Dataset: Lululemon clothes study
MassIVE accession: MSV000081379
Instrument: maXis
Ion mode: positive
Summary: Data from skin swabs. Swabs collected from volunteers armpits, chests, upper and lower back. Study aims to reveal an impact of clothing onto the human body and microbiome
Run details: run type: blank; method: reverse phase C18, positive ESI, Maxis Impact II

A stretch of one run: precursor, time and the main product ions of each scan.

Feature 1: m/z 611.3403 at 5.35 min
-----
  [107.0845, 16]
  [165.0919, 16]
  [195.0699, 17]
  [219.1393, 19]
  [267.1560, 24]
  [268.1671, 15]
  [273.1010, 16]
  [287.1725, 15]
  [337.1956, 16]
  [338.0995, 18]
  [365.0773, 16]
  [423.2267, 21]
  [438.2516, 18]
  [597.3302, 19]
  [608.4245, 18]
  [609.3380, 17]
  [609.3512, 27]
  [611.3363, 100]
-----

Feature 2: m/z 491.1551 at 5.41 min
-----
  [105.0339, 14]
  [149.0603, 21]
  [160.9915, 5]
  [179.0016, 6]
  [197.0106, 3]
  [215.0237, 3]
  [249.0443, 3]
  [267.0536, 3]
  [273.0798, 3]
  [285.0657, 3]
  [334.0970, 100]
  [335.0987, 8]
  [336.0941, 4]
  [345.0668, 4]
  [371.0806, 8]
  [389.0913, 5]
  [475.1071, 14]
  [476.1142, 6]
-----

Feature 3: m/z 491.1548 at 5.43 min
-----
  [85.0984, 7]
  [105.0329, 26]
  [149.0608, 14]
  [160.9938, 15]
  [178.9993, 11]
  [195.0059, 7]
  [215.0181, 8]
  [250.0454, 9]
  [273.0763, 8]
  [333.1487, 7]
  [334.0953, 100]
  [335.0938, 7]
  [336.1944, 8]
  [371.0819, 17]
  [381.2569, 11]
  [475.1145, 15]
  [483.7588, 10]
  [489.3185, 10]
-----

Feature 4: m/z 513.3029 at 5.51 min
-----
  [95.0835, 20]
  [127.1122, 22]
  [170.1119, 22]
  [175.0301, 18]
  [185.1416, 21]
  [211.0924, 19]
  [239.1140, 19]
  [243.0502, 19]
  [257.1998, 19]
  [316.1488, 20]
  [369.1979, 19]
  [393.2638, 19]
  [407.1433, 19]
  [457.3615, 20]
  [467.2582, 52]
  [493.3116, 23]
  [511.3289, 22]
  [513.3030, 100]
-----

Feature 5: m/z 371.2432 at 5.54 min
-----
  [97.1026, 10]
  [101.0711, 10]
  [111.0774, 9]
  [123.0778, 9]
  [127.0778, 9]
  [127.1144, 13]
  [150.1036, 9]
  [171.1052, 11]
  [173.0960, 11]
  [189.1092, 15]
  [200.0685, 11]
  [227.1315, 9]
  [259.0422, 10]
  [264.1830, 10]
  [338.2449, 9]
  [352.2162, 9]
  [352.7134, 9]
  [371.2407, 100]
-----

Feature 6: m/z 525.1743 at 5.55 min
-----
  [106.0502, 13]
  [141.0912, 12]
  [155.1024, 6]
  [167.1506, 7]
  [207.0779, 7]
  [273.1823, 6]
  [277.2128, 6]
  [292.1879, 6]
  [293.1964, 6]
  [338.1643, 6]
  [338.6552, 7]
  [360.2763, 7]
  [361.2766, 9]
  [371.2012, 7]
  [453.2388, 6]
  [488.3434, 7]
  [523.3151, 11]
  [525.1699, 100]
-----

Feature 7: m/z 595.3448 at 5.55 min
-----
  [163.1155, 15]
  [175.1141, 16]
  [207.1467, 15]
  [211.0949, 15]
  [282.1250, 16]
  [324.2192, 15]
  [337.0838, 13]
  [337.2385, 20]
  [338.1936, 13]
  [399.2132, 18]
  [435.2340, 22]
  [435.7067, 14]
  [469.2684, 18]
  [574.8525, 15]
  [579.3639, 28]
  [593.2819, 29]
  [593.3322, 19]
  [595.3448, 100]
-----

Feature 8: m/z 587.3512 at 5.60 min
-----
  [169.1239, 19]
  [171.1020, 21]
  [185.0822, 24]
  [189.1172, 29]
  [227.1272, 38]
  [267.1486, 20]
  [273.1699, 19]
  [305.1727, 100]
  [306.1733, 30]
  [397.2138, 22]
  [397.2579, 36]
  [399.2369, 44]
  [400.2421, 23]
  [401.2382, 19]
  [415.2284, 36]
  [416.2413, 25]
  [553.3248, 21]
  [569.3273, 24]
-----

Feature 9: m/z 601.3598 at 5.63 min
-----
  [121.0995, 30]
  [125.1005, 28]
  [126.1014, 29]
  [133.1017, 35]
  [187.1478, 26]
  [227.1297, 85]
  [245.1448, 26]
  [277.1809, 29]
  [294.1533, 27]
  [297.1872, 27]
  [377.2086, 28]
  [397.2213, 52]
  [413.2543, 70]
  [415.2325, 58]
  [415.2715, 29]
  [549.3802, 33]
  [583.3449, 100]
  [598.3305, 28]
-----

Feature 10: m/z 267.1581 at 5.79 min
-----
  [97.1051, 18]
  [106.0383, 19]
  [111.0444, 17]
  [115.0760, 16]
  [141.1345, 16]
  [151.0770, 14]
  [169.1580, 15]
  [203.1772, 23]
  [205.1948, 16]
  [222.1214, 16]
  [223.2001, 8]
  [226.0145, 24]
  [233.1871, 18]
  [233.2267, 11]
  [248.2416, 10]
  [267.1577, 100]
-----

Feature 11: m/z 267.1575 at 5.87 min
-----
  [109.0657, 23]
  [133.0670, 25]
  [141.1199, 16]
  [171.1214, 16]
  [177.1655, 24]
  [183.1394, 21]
  [187.0353, 30]
  [201.1465, 17]
  [208.1804, 28]
  [214.1533, 18]
  [221.1928, 29]
  [223.1996, 21]
  [225.1197, 30]
  [231.1384, 28]
  [249.1581, 21]
  [249.2178, 16]
  [251.1834, 32]
  [267.1550, 100]
-----

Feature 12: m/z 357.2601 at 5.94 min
-----
  [105.0309, 22]
  [119.0835, 14]
  [123.0848, 11]
  [159.0060, 10]
  [163.0762, 100]
  [179.1111, 14]
  [191.1373, 14]
  [193.1082, 16]
  [196.1086, 18]
  [233.2047, 13]
  [255.1504, 17]
  [267.2350, 11]
  [277.0941, 10]
  [277.2134, 11]
  [283.1435, 12]
  [333.6684, 12]
  [351.1787, 11]
  [357.2594, 93]
-----

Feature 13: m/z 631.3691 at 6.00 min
-----
  [143.1026, 19]
  [153.0728, 20]
  [189.1093, 33]
  [218.1500, 17]
  [227.1271, 43]
  [415.2336, 100]
  [443.2634, 73]
  [444.2738, 24]
  [473.3409, 18]
  [485.3336, 19]
  [513.3323, 17]
  [525.3679, 17]
  [565.2668, 17]
  [567.3200, 21]
  [613.3521, 55]
  [614.3549, 28]
  [614.3834, 23]
  [629.3823, 25]
-----

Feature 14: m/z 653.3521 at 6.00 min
-----
  [151.1178, 15]
  [171.1417, 14]
  [173.1379, 16]
  [193.0966, 14]
  [211.0920, 16]
  [213.1396, 16]
  [251.1669, 15]
  [255.0766, 23]
  [259.0133, 14]
  [271.2241, 14]
  [294.1553, 14]
  [360.1765, 23]
  [437.2121, 25]
  [465.2447, 34]
  [650.4401, 17]
  [651.3159, 16]
  [651.3821, 20]
  [653.3488, 100]
-----

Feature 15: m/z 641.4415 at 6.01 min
-----
  [95.0881, 36]
  [137.1349, 100]
  [169.0587, 29]
  [225.1286, 34]
  [229.1580, 64]
  [241.1671, 36]
  [255.1699, 38]
  [281.1835, 43]
  [297.1858, 30]
  [325.2707, 30]
  [435.3270, 30]
  [451.3146, 34]
  [528.6641, 30]
  [605.4102, 34]
  [606.4248, 38]
  [623.4295, 78]
  [639.4077, 38]
  [641.4326, 80]
-----

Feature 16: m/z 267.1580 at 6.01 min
-----
  [83.0875, 18]
  [97.0928, 23]
  [107.0862, 20]
  [125.0965, 21]
  [149.1341, 17]
  [155.0701, 25]
  [155.1470, 15]
  [169.1251, 15]
  [179.0706, 15]
  [187.1328, 22]
  [207.1524, 23]
  [209.0744, 22]
  [215.1738, 17]
  [231.2133, 13]
  [249.1542, 27]
  [250.0886, 23]
  [251.1942, 21]
  [267.1565, 100]
-----

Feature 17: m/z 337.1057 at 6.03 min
-----
  [113.0636, 20]
  [147.0817, 14]
  [205.1486, 11]
  [209.0519, 12]
  [229.1564, 12]
  [233.0892, 14]
  [237.0278, 14]
  [245.0727, 14]
  [251.0792, 17]
  [263.2135, 13]
  [285.0770, 15]
  [315.1938, 32]
  [317.2228, 10]
  [321.2257, 18]
  [335.2127, 16]
  [335.2419, 14]
  [337.1040, 100]
-----

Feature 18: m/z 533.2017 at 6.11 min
-----
  [105.0354, 31]
  [125.0957, 34]
  [141.0919, 29]
  [159.1169, 40]
  [163.0765, 47]
  [164.0837, 28]
  [183.0994, 28]
  [225.1889, 30]
  [285.1450, 32]
  [344.2615, 32]
  [355.2245, 32]
  [362.1254, 100]
  [365.1808, 29]
  [373.2162, 51]
  [499.3273, 44]
  [503.1357, 30]
  [519.8121, 36]
  [531.3702, 37]
-----

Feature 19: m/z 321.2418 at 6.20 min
-----
  [97.0617, 28]
  [109.1031, 18]
  [119.0726, 18]
  [151.0766, 18]
  [155.1102, 22]
  [199.0646, 12]
  [213.0734, 24]
  [213.1635, 19]
  [215.0518, 20]
  [245.0415, 25]
  [245.7309, 16]
  [249.0700, 16]
  [277.2181, 20]
  [279.0534, 15]
  [303.2284, 18]
  [319.1564, 27]
  [319.2198, 30]
  [321.2389, 100]
-----

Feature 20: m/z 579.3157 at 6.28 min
-----
  [89.0467, 8]
  [107.0878, 15]
  [109.1023, 11]
  [127.0750, 9]
  [166.0966, 9]
  [173.1432, 8]
  [182.0356, 9]
  [191.1354, 9]
  [229.1462, 8]
  [245.0627, 8]
  [249.1795, 9]
  [257.0844, 8]
  [301.1427, 15]
  [420.2065, 9]
  [491.2850, 8]
  [576.3228, 10]
  [577.3300, 17]
  [579.3099, 100]
-----

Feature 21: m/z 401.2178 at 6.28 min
-----
  [123.0071, 28]
  [141.0184, 41]
  [142.0247, 32]
  [159.0300, 39]
  [169.0107, 43]
  [177.1624, 23]
  [187.0197, 25]
  [197.0071, 28]
  [225.0713, 25]
  [240.2543, 31]
  [243.0840, 30]
  [271.0799, 100]
  [298.8601, 24]
  [309.1025, 24]
  [327.1504, 30]
  [384.0332, 25]
  [385.2635, 27]
  [399.2848, 32]
-----

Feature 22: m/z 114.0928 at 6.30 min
-----
  [114.0911, 100]
  [114.2016, 9]
-----

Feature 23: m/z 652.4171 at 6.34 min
-----
  [117.0948, 9]
  [175.1173, 9]
  [184.0733, 100]
  [185.0774, 22]
  [274.1684, 10]
  [308.1555, 9]
  [377.1870, 9]
  [413.2383, 9]
  [415.2892, 12]
  [423.2899, 9]
  [437.1893, 9]
  [449.3126, 9]
  [465.3052, 9]
  [507.7411, 10]
  [617.8233, 11]
  [649.3899, 13]
  [649.4345, 9]
  [652.4203, 70]
-----

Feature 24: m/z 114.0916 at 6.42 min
-----
  [84.9607, 17]
  [114.0918, 100]
-----

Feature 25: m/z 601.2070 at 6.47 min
-----
  [93.0698, 9]
  [149.1045, 11]
  [165.1205, 9]
  [172.1025, 12]
  [188.1019, 10]
  [197.0889, 9]
  [227.1053, 11]
  [236.1368, 12]
  [239.1237, 12]
  [273.1834, 10]
  [368.2465, 9]
  [381.0955, 31]
  [433.2551, 9]
  [435.2637, 11]
  [547.5552, 9]
  [585.3735, 9]
  [599.3524, 10]
  [601.2029, 100]
-----

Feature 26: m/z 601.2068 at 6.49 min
-----
  [93.0719, 8]
  [99.0457, 6]
  [109.1033, 7]
  [137.1341, 9]
  [201.1723, 7]
  [209.0610, 7]
  [224.9110, 7]
  [227.1400, 6]
  [227.1779, 7]
  [233.0809, 10]
  [249.1114, 6]
  [319.1738, 6]
  [381.0966, 12]
  [446.3313, 7]
  [479.3501, 6]
  [480.1674, 7]
  [490.2682, 9]
  [601.2061, 100]
-----

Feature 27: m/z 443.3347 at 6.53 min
-----
  [93.0601, 18]
  [123.1178, 18]
  [143.0688, 20]
  [177.0726, 21]
  [202.1361, 21]
  [240.1776, 19]
  [257.1519, 19]
  [279.1956, 18]
  [285.2383, 25]
  [288.1753, 20]
  [335.2234, 20]
  [347.1485, 20]
  [380.2616, 21]
  [397.2905, 19]
  [398.2278, 19]
  [408.2491, 16]
  [441.3131, 23]
  [443.3325, 100]
-----

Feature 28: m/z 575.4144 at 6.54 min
-----
  [141.1340, 14]
  [171.1056, 11]
  [205.1199, 11]
  [207.0611, 11]
  [213.1169, 11]
  [239.1233, 14]
  [239.2003, 12]
  [241.1508, 13]
  [261.1142, 11]
  [271.0181, 11]
  [281.1330, 11]
  [292.2021, 11]
  [312.1497, 12]
  [362.6685, 11]
  [409.2839, 12]
  [573.3267, 14]
  [573.3812, 25]
  [575.4137, 100]
-----

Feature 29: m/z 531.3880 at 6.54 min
-----
  [119.0856, 14]
  [133.0830, 15]
  [184.0783, 13]
  [196.1196, 13]
  [201.1463, 15]
  [203.1737, 13]
  [210.1503, 13]
  [218.0878, 15]
  [223.1428, 19]
  [227.1248, 21]
  [389.2577, 13]
  [410.1223, 13]
  [425.2335, 14]
  [471.2991, 13]
  [494.3054, 16]
  [528.2075, 13]
  [529.3447, 23]
  [531.3832, 100]
-----

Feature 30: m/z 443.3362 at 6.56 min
-----
  [85.1058, 17]
  [95.0862, 14]
  [97.0676, 11]
  [145.1008, 14]
  [155.1004, 17]
  [175.1383, 13]
  [226.1578, 12]
  [265.2563, 19]
  [307.2681, 15]
  [329.6973, 15]
  [412.1944, 13]
  [425.3221, 16]
  [433.1595, 13]
  [440.3303, 13]
  [441.2501, 15]
  [441.2994, 16]
  [441.3230, 28]
  [443.3362, 100]
-----

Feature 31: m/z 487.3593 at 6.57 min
-----
  [89.0576, 11]
  [114.1334, 10]
  [125.0947, 13]
  [135.0824, 12]
  [144.0783, 13]
  [229.1385, 11]
  [273.1470, 12]
  [275.1023, 11]
  [276.1305, 12]
  [277.1606, 10]
  [299.2123, 14]
  [317.2301, 10]
  [339.2503, 12]
  [346.2220, 11]
  [373.2925, 10]
  [385.2296, 13]
  [469.6971, 12]
  [487.3578, 100]
-----

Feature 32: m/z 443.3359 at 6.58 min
-----
  [99.1150, 10]
  [109.1345, 14]
  [125.0993, 13]
  [133.0833, 11]
  [137.1341, 14]
  [149.1323, 16]
  [164.9853, 11]
  [177.1128, 11]
  [179.1407, 13]
  [229.1448, 11]
  [241.1668, 15]
  [243.1005, 13]
  [251.8660, 12]
  [270.1342, 11]
  [289.1707, 10]
  [337.1960, 13]
  [374.7565, 13]
  [443.3347, 100]
-----

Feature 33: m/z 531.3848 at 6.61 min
-----
  [127.0716, 8]
  [127.1165, 8]
  [133.0833, 8]
  [197.0107, 8]
  [239.1269, 9]
  [262.9426, 9]
  [277.1808, 8]
  [293.1839, 11]
  [297.0669, 9]
  [351.2130, 10]
  [372.1664, 9]
  [377.2191, 9]
  [393.7348, 8]
  [469.2858, 8]
  [487.3487, 10]
  [509.1828, 8]
  [529.3199, 12]
  [531.3866, 100]
-----

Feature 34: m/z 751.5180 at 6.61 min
-----
  [113.0235, 5]
  [143.0643, 5]
  [169.1267, 5]
  [184.0733, 7]
  [227.1277, 7]
  [263.1687, 5]
  [325.2110, 5]
  [342.6852, 8]
  [355.1313, 5]
  [366.1972, 5]
  [373.6777, 7]
  [664.4525, 6]
  [688.8578, 6]
  [725.9314, 5]
  [748.4640, 11]
  [748.5649, 8]
  [749.4393, 13]
  [751.5167, 100]
-----

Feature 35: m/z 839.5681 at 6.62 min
-----
  [189.1276, 12]
  [195.1006, 16]
  [199.0116, 16]
  [264.1420, 13]
  [284.1434, 12]
  [297.1356, 12]
  [328.2888, 14]
  [402.1927, 16]
  [444.2508, 13]
  [496.2698, 14]
  [510.3429, 16]
  [549.3416, 14]
  [577.3978, 12]
  [749.3668, 14]
  [821.4901, 17]
  [835.6336, 20]
  [837.5370, 21]
  [839.5742, 100]
-----

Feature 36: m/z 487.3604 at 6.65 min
-----
  [149.1372, 3]
  [213.0912, 3]
  [225.1021, 3]
  [232.1116, 3]
  [282.1931, 3]
  [286.1814, 3]
  [339.1003, 3]
  [353.1751, 3]
  [359.2263, 3]
  [375.3251, 3]
  [382.2379, 3]
  [399.3104, 2]
  [403.2918, 3]
  [449.2430, 3]
  [453.3533, 3]
  [467.3809, 2]
  [471.3016, 4]
  [487.3612, 100]
-----

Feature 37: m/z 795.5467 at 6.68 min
-----
  [167.1048, 3]
  [207.1330, 3]
  [213.1113, 3]
  [217.1216, 4]
  [225.1138, 4]
  [239.1267, 4]
  [252.1502, 3]
  [273.1733, 3]
  [275.0858, 3]
  [355.2812, 4]
  [373.1887, 3]
  [385.2452, 4]
  [537.3693, 4]
  [683.3658, 4]
  [791.5955, 7]
  [792.5234, 3]
  [792.5804, 6]
  [795.5424, 100]
-----

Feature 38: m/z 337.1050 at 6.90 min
-----
  [151.0719, 22]
  [231.1687, 8]
  [239.1637, 19]
  [280.1825, 20]
  [291.0496, 13]
  [295.2229, 16]
  [335.1947, 10]
  [337.1032, 100]
-----

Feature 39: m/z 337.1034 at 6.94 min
-----
  [123.1204, 14]
  [125.1283, 17]
  [137.0595, 19]
  [185.0338, 4]
  [193.1215, 38]
  [194.1145, 17]
  [194.8171, 4]
  [249.0611, 15]
  [263.2044, 43]
  [277.2174, 10]
  [291.1893, 18]
  [300.0781, 17]
  [319.0350, 20]
  [335.2574, 12]
  [337.1052, 100]
-----

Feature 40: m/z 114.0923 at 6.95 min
-----
  [114.0919, 100]
-----

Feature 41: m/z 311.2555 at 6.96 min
-----
  [85.0673, 17]
  [107.0907, 13]
  [111.1135, 19]
  [122.1038, 16]
  [136.1238, 17]
  [149.1007, 15]
  [215.1047, 13]
  [224.1351, 12]
  [227.1985, 15]
  [251.2437, 17]
  [275.2049, 12]
  [275.2644, 17]
  [291.2571, 13]
  [291.8828, 15]
  [292.8942, 13]
  [293.2717, 20]
  [294.2795, 17]
  [311.2540, 100]
-----

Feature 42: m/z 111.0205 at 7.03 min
-----
  [93.9460, 23]
  [94.3054, 4]
  [98.5111, 27]
  [99.5132, 63]
  [100.0131, 31]
  [100.5096, 23]
  [108.5181, 100]
  [109.5163, 36]
-----

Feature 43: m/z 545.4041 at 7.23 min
-----
  [95.0825, 9]
  [164.0681, 13]
  [175.1304, 13]
  [237.1353, 11]
  [249.1236, 10]
  [322.1474, 10]
  [324.1844, 10]
  [349.2188, 10]
  [368.1240, 9]
  [391.2646, 12]
  [485.3150, 10]
  [487.3923, 9]
  [492.3952, 9]
  [527.3618, 9]
  [543.3165, 10]
  [543.3535, 21]
  [543.4015, 11]
  [545.4043, 100]
-----

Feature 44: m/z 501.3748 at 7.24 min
-----
  [99.0832, 16]
  [109.0646, 11]
  [133.0854, 12]
  [146.0812, 12]
  [149.0738, 11]
  [201.1607, 10]
  [207.1065, 13]
  [209.1212, 20]
  [230.0649, 9]
  [244.1789, 10]
  [261.0856, 9]
  [405.3256, 11]
  [419.2025, 10]
  [437.0768, 12]
  [445.3299, 14]
  [481.3527, 22]
  [499.2999, 11]
  [501.3760, 100]
-----

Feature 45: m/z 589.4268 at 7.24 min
-----
  [125.1036, 12]
  [133.0878, 14]
  [187.1525, 15]
  [203.1286, 12]
  [269.1530, 12]
  [275.0098, 11]
  [305.2711, 16]
  [315.1020, 12]
  [317.1696, 22]
  [349.2784, 12]
  [397.3347, 16]
  [411.2367, 16]
  [411.3620, 100]
  [412.3653, 47]
  [415.2405, 12]
  [535.5244, 14]
  [537.4063, 20]
  [589.4187, 36]
-----

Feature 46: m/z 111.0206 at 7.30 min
-----
  [79.0165, 73]
  [84.9497, 70]
  [90.0005, 75]
  [99.0138, 75]
  [111.0211, 100]
-----

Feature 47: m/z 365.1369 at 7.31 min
-----
  [151.0939, 23]
  [195.1367, 25]
  [211.0841, 18]
  [223.0748, 13]
  [305.1946, 18]
  [317.0919, 17]
  [333.2361, 7]
  [333.2761, 13]
  [345.2260, 18]
  [346.2925, 30]
  [347.3198, 15]
  [347.3866, 31]
  [363.2153, 20]
  [365.1350, 100]
-----

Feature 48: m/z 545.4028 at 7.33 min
-----
  [109.0926, 22]
  [115.1098, 25]
  [127.1117, 17]
  [151.1133, 21]
  [155.0680, 23]
  [185.1173, 25]
  [195.1142, 17]
  [211.0635, 16]
  [224.1704, 16]
  [233.0800, 22]
  [239.2404, 16]
  [249.1799, 17]
  [267.1601, 29]
  [299.1604, 17]
  [311.2050, 17]
  [391.9105, 21]
  [437.3387, 18]
  [545.3950, 100]
-----

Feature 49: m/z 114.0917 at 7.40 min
-----
  [111.0191, 23]
  [114.0920, 100]
-----

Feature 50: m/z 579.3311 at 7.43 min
-----
  [119.0770, 20]
  [125.0969, 22]
  [170.9859, 36]
  [180.9655, 20]
  [180.9895, 45]
  [216.9900, 63]
  [235.0031, 26]
  [251.0603, 19]
  [251.1991, 19]
  [252.0584, 19]
  [262.9930, 100]
  [319.0547, 19]
  [375.1166, 22]
  [449.1951, 19]
  [505.2505, 28]
  [573.4654, 20]
  [577.3897, 24]
  [579.3254, 46]
-----

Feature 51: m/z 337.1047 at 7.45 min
-----
  [195.0694, 15]
  [229.0988, 24]
  [273.1366, 30]
  [297.1415, 19]
  [319.9843, 35]
  [321.1895, 28]
  [323.2987, 19]
  [337.1028, 100]
-----

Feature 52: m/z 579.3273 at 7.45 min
-----
  [98.0588, 22]
  [145.1029, 23]
  [162.9804, 22]
  [180.9860, 36]
  [185.0792, 21]
  [219.0050, 32]
  [237.0612, 21]
  [245.9849, 22]
  [254.0189, 21]
  [262.9949, 100]
  [265.1422, 26]
  [329.2375, 29]
  [431.1879, 24]
  [449.1838, 29]
  [505.2548, 22]
  [523.2538, 22]
  [577.4094, 33]
  [579.3207, 51]
-----

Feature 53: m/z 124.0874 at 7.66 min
-----
  [118.2138, 5]
  [124.0869, 100]
-----

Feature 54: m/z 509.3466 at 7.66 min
-----
  [133.0866, 25]
  [135.1033, 25]
  [169.1085, 25]
  [179.1033, 25]
  [201.1297, 17]
  [233.1198, 24]
  [237.1109, 20]
  [237.2121, 25]
  [299.2676, 24]
  [300.2640, 17]
  [306.1696, 23]
  [313.2137, 20]
  [339.0927, 18]
  [449.3567, 17]
  [493.4055, 23]
  [494.4254, 22]
  [507.3338, 22]
  [509.3433, 100]
-----

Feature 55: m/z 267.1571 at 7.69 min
-----
  [181.0486, 13]
  [205.0060, 26]
  [232.8795, 48]
  [251.1992, 26]
  [267.1574, 100]
-----

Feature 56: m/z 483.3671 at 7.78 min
-----
  [94.0619, 17]
  [135.0848, 20]
  [135.1149, 21]
  [171.1007, 19]
  [183.1073, 23]
  [189.1154, 44]
  [203.1798, 16]
  [205.1175, 20]
  [211.1073, 23]
  [215.1309, 16]
  [227.1207, 20]
  [232.0084, 17]
  [273.2328, 20]
  [283.2646, 18]
  [401.3704, 18]
  [463.3444, 20]
  [481.3517, 25]
  [483.3691, 100]
-----

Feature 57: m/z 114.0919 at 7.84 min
-----
  [114.0292, 28]
  [114.0930, 100]
  [114.5039, 9]
-----

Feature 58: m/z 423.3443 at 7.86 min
-----
  [87.0422, 21]
  [97.1070, 20]
  [154.1572, 16]
  [160.9232, 6]
  [189.1612, 15]
  [203.1829, 13]
  [295.1003, 16]
  [299.2715, 13]
  [305.0525, 18]
  [349.3088, 14]
  [405.3464, 16]
  [407.3496, 13]
  [421.2444, 21]
  [421.3507, 15]
  [423.3443, 100]
-----

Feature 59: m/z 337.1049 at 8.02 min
-----
  [126.9663, 7]
  [235.0765, 12]
  [293.1878, 5]
  [335.1554, 9]
  [337.1053, 100]
-----

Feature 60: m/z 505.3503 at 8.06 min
-----
  [119.8437, 5]
  [155.1109, 21]
  [182.1310, 25]
  [190.0962, 13]
  [217.1958, 20]
  [221.0043, 26]
  [225.1118, 25]
  [239.1800, 19]
  [265.0499, 15]
  [316.2461, 19]
  [327.2371, 15]
  [445.3569, 6]
  [463.3545, 20]
  [475.3700, 8]
  [498.6077, 8]
  [503.3493, 26]
  [503.7705, 23]
  [505.3546, 100]
-----

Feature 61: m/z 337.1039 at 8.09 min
-----
  [127.1479, 8]
  [185.9042, 13]
  [235.0882, 12]
  [239.2192, 11]
  [277.1376, 11]
  [285.1143, 12]
  [335.3115, 19]
  [337.1068, 100]
-----

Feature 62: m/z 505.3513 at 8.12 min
-----
  [114.0592, 13]
  [177.1024, 10]
  [201.0849, 10]
  [219.1427, 12]
  [221.0720, 11]
  [242.8493, 10]
  [263.1270, 18]
  [303.2361, 14]
  [305.1325, 9]
  [337.1159, 10]
  [341.1500, 10]
  [348.6987, 10]
  [395.3214, 9]
  [472.1917, 12]
  [485.8030, 16]
  [487.3581, 14]
  [503.3159, 10]
  [505.3515, 100]
-----

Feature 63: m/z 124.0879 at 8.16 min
-----
  [107.0556, 28]
  [124.0849, 100]
-----

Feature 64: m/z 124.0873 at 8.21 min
-----
  [123.0891, 8]
  [123.9700, 13]
  [124.0864, 100]
  [124.4894, 2]
  [124.5072, 3]
  [124.5628, 3]
-----

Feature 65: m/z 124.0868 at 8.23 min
-----
  [114.0439, 11]
  [124.0874, 100]
-----

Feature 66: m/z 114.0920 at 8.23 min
-----
  [102.0567, 10]
  [102.7095, 10]
  [114.0934, 100]
-----

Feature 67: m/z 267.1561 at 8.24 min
-----
  [125.1302, 27]
  [224.1226, 25]
  [233.1377, 19]
  [253.2135, 26]
  [267.1546, 100]
-----

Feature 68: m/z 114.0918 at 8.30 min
-----
  [97.0660, 27]
  [114.0925, 100]
-----

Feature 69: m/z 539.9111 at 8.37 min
-----
  [99.0810, 31]
  [115.1123, 46]
  [117.0909, 100]
  [157.1205, 20]
  [173.1550, 72]
  [174.1248, 20]
  [174.1556, 31]
  [175.1319, 53]
  [176.1304, 24]
  [191.1592, 24]
  [231.1993, 47]
  [232.2050, 33]
  [233.1769, 39]
  [243.1712, 20]
  [249.1983, 23]
  [311.2115, 26]
  [429.2927, 32]
  [487.3078, 23]
-----

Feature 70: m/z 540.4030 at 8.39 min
-----
  [81.0284, 26]
  [97.0537, 20]
  [101.0992, 20]
  [115.1098, 57]
  [116.1118, 22]
  [117.0915, 100]
  [173.1519, 60]
  [175.1355, 29]
  [191.1729, 20]
  [290.2375, 23]
  [291.2132, 20]
  [309.2254, 26]
  [310.2453, 22]
  [367.2678, 22]
  [407.3015, 20]
  [429.2818, 34]
  [429.3250, 21]
  [503.3652, 21]
-----

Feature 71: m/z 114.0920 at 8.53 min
-----
  [113.0679, 17]
  [113.9165, 27]
  [114.0568, 25]
  [114.0924, 100]
-----

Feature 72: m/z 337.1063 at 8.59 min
-----
  [111.0670, 29]
  [149.0589, 16]
  [173.1539, 20]
  [179.8633, 18]
  [223.0981, 17]
  [224.8834, 22]
  [335.1794, 22]
  [337.1024, 100]
-----

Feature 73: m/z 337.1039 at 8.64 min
-----
  [173.0732, 16]
  [240.2338, 12]
  [333.6909, 12]
  [335.1987, 8]
  [337.1057, 100]
-----

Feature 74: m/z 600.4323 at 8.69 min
-----
  [81.0311, 12]
  [115.0737, 17]
  [115.1132, 58]
  [116.1166, 18]
  [117.0908, 87]
  [118.0948, 10]
  [173.1547, 100]
  [174.1575, 13]
  [175.1332, 40]
  [193.1440, 9]
  [214.1560, 11]
  [231.1961, 29]
  [233.1756, 37]
  [289.2418, 10]
  [347.2775, 15]
  [387.2775, 13]
  [429.2798, 11]
  [543.3863, 10]
-----
